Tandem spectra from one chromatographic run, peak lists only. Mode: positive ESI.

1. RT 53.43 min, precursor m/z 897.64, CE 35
321.20 143
353.39 154
374.74 137
379.02 186
494.51 556
534.65 198
545.61 306
559.30 204
573.65 108
622.77 143
655.29 171
671.62 502
681.52 252
706.81 185
724.41 693
744.01 413
767.16 999
768.62 310
772.23 152
779.50 227
783.55 237
786.52 111
788.45 336
860.42 367
864.58 622
877.53 486
879.65 263
883.76 340

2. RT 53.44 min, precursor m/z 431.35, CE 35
151.08 91
165.23 120
167.06 999
168.12 72
177.29 47
179.15 48
181.22 82
189.17 57
191.20 61
193.28 50
203.25 109
205.18 43
207.10 238
217.30 59
219.27 33
221.13 132
231.26 51
235.25 52
249.28 29
263.06 27
277.25 28
291.31 34
385.38 54
395.44 44
403.41 150
404.54 47
413.29 335
414.38 91

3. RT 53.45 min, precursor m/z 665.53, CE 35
235.23 424
408.36 38
495.35 34
497.22 39
498.72 46
499.59 25
531.40 44
535.56 20
551.26 302
552.36 616
553.33 148
600.65 24
607.47 730
608.43 999
609.38 403
610.41 41
618.39 71
629.42 78
633.39 20
646.23 70
647.27 80
648.03 37

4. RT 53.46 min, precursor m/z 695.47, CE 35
317.31 51
523.54 21
595.53 140
596.61 129
597.55 999
598.56 256
663.34 329
664.38 152
665.32 38
677.38 57

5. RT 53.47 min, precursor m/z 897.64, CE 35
326.31 307
417.37 499
421.55 296
461.42 332
499.24 369
616.29 557
670.55 584
671.64 324
672.24 272
710.68 548
723.58 294
724.40 505
755.72 632
763.73 661
765.40 266
784.75 304
809.48 417
825.34 576
830.94 999
836.04 560
837.79 390
842.99 308
849.70 501
861.37 362
865.63 484
866.54 696
879.34 869
879.97 426

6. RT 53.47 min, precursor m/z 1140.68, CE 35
914.63 31
1010.60 45
1053.72 53
1054.78 34
1080.53 20
1081.63 999
1082.66 606
1083.64 209
1084.69 49
1112.67 34
1121.66 334
1122.65 278
1123.70 86
1124.77 26

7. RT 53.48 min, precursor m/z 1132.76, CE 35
1043.55 29
1101.47 999
1102.39 51

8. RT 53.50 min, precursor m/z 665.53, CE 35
235.28 165
417.54 47
495.47 38
496.48 34
534.16 21
551.30 232
552.35 440
553.34 84
567.43 25
607.48 437
608.39 999
609.31 99
617.07 22
639.36 21
647.43 42

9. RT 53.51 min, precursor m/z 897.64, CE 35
280.93 454
347.08 229
437.24 653
447.27 538
449.39 236
481.66 303
487.99 741
495.57 326
575.51 724
633.39 463
649.43 758
651.36 741
654.38 478
667.43 236
735.82 290
739.68 315
767.65 789
768.61 914
774.29 240
785.30 999
788.51 387
801.43 511
808.61 407
811.60 666
835.60 628
845.18 391
848.18 400
863.41 939

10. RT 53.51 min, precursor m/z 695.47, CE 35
317.45 37
523.49 22
595.58 171
596.68 217
597.49 999
598.59 213
607.34 28
608.36 27
663.29 436
664.35 151
665.58 25
677.31 45
678.52 37

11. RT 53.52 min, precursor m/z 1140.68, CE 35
1010.52 41
1011.65 29
1053.72 42
1081.62 999
1082.68 635
1083.76 225
1084.74 47
1111.66 27
1121.70 398
1122.73 263
1123.73 119

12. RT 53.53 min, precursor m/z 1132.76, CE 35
665.53 24
892.62 22
1043.30 45
1083.59 36
1101.43 999
1102.55 44

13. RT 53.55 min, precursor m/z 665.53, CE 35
235.18 179
337.44 20
363.40 49
406.58 35
423.79 26
447.56 23
449.53 22
495.35 45
496.41 53
497.56 32
551.31 362
552.20 299
553.24 112
607.35 642
608.40 999
609.38 171
622.35 24
629.37 28
647.26 35

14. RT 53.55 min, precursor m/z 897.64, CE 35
272.96 182
307.91 388
379.96 188
380.98 125
423.69 254
489.48 171
512.38 202
545.49 206
612.36 176
617.33 146
654.62 365
662.96 102
669.58 212
671.31 417
672.28 325
691.59 430
718.62 117
767.46 999
768.58 207
785.33 503
788.58 133
810.57 127
812.37 359
829.44 176
843.61 222
864.64 184
869.45 274
879.93 267

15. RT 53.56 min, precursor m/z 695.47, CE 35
317.23 32
523.37 25
579.40 27
595.53 169
596.55 129
597.52 999
598.62 287
607.28 40
663.34 359
664.35 202
665.41 21
676.70 21
677.60 43

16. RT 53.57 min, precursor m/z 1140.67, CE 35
1010.64 40
1053.65 30
1054.59 31
1081.68 999
1082.68 559
1083.64 207
1084.68 92
1112.26 31
1121.73 389
1122.72 152
1123.60 98
1124.65 26

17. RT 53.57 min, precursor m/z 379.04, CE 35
309.97 999
310.99 156
311.99 282

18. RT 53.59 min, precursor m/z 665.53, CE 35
235.27 339
337.27 23
339.55 20
467.34 27
495.25 45
496.59 56
497.54 34
531.46 29
551.35 389
552.31 611
553.26 26
601.58 48
603.91 30
607.28 520
608.38 999
609.50 360
610.59 54
629.42 41
631.54 48
646.54 69
647.32 55
648.36 27

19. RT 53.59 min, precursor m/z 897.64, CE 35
309.87 167
310.88 251
386.00 224
491.72 260
505.94 668
513.12 175
536.47 495
542.74 298
586.20 158
612.18 192
612.81 198
632.64 408
639.51 300
693.23 327
693.88 152
713.47 327
717.12 731
765.35 257
767.20 999
767.81 875
768.47 402
773.32 406
774.84 246
785.47 297
788.46 281
829.79 487
838.37 297
843.59 139

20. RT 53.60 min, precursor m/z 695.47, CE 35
317.41 39
595.45 143
596.68 171
597.52 999
598.57 314
607.32 42
663.36 361
664.47 147
665.58 31
677.58 56

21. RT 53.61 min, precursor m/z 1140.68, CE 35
1010.62 42
1053.68 43
1054.62 20
1081.61 999
1082.68 566
1083.71 211
1084.74 58
1111.65 46
1121.64 343
1122.69 221
1123.72 90
1124.78 26

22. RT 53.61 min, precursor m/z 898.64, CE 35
277.31 581
312.26 341
336.12 608
363.36 331
570.54 669
594.70 484
599.25 238
617.36 276
628.47 205
631.42 221
658.21 312
679.87 250
698.64 681
756.77 350
767.89 214
768.49 248
769.49 999
778.31 347
819.72 629
825.88 384
837.19 251
838.67 354
843.17 640
847.55 429
853.43 269
861.80 348
863.07 266
872.73 357

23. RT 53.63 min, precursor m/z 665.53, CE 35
235.28 173
435.17 23
495.38 59
496.39 69
551.30 173
552.36 409
553.43 140
607.34 576
608.36 999
609.43 281
613.50 22
616.70 22
633.35 23
646.51 21
647.57 25

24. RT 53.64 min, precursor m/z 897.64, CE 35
277.56 294
308.28 451
331.69 163
385.49 160
402.24 204
448.73 341
479.39 275
519.66 528
559.54 452
569.62 179
593.21 231
626.32 999
635.76 410
654.72 310
672.45 252
680.65 230
713.52 224
723.50 154
767.40 604
768.34 661
779.65 209
820.82 161
830.42 269
845.73 165
861.68 205
865.56 281
878.29 505
880.31 300

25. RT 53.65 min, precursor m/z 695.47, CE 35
317.34 33
521.56 22
579.65 29
595.54 153
596.56 155
597.57 999
598.57 294
607.51 48
608.46 23
663.34 522
664.49 218
665.43 65
675.59 23
677.54 59

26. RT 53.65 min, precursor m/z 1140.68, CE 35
914.56 27
1010.56 27
1053.58 41
1054.59 23
1081.64 999
1082.70 533
1083.66 243
1084.78 53
1121.63 373
1122.72 206
1123.73 80
1124.71 22

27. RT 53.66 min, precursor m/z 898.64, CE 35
293.07 544
376.01 485
377.71 216
431.87 538
515.45 198
523.34 290
543.57 487
575.71 588
592.34 403
621.18 167
643.67 450
724.44 273
767.39 885
768.34 999
784.75 527
798.77 255
801.88 214
829.23 133
852.32 82
862.53 226
864.85 177
883.80 511

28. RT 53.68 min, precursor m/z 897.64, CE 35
261.18 419
272.22 313
377.66 625
393.44 271
407.38 619
440.47 425
442.47 311
481.33 330
507.34 902
524.29 385
558.68 999
611.45 446
614.60 642
669.68 639
685.75 485
691.00 699
722.85 467
748.08 280
755.29 263
767.35 805
790.29 517
831.51 727
853.42 508
863.15 320
877.47 559
878.87 690
879.62 436
880.44 761

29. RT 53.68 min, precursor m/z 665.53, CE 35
235.32 102
495.28 33
496.31 82
551.34 212
552.37 473
553.33 96
575.60 23
607.33 579
608.37 999
609.45 200
613.42 21
646.92 61
647.75 35
648.62 22

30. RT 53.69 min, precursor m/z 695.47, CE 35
317.27 40
595.48 115
596.64 179
597.55 999
598.60 255
607.32 35
663.39 499
664.38 218
665.22 44
677.59 24

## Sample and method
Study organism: Glycine max
Acquired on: LTQ-FT (Thermo Fisher Scientific)
Sample: tissue: green seed; organism: Glycine max; cultivar: Tanbakuro
Study: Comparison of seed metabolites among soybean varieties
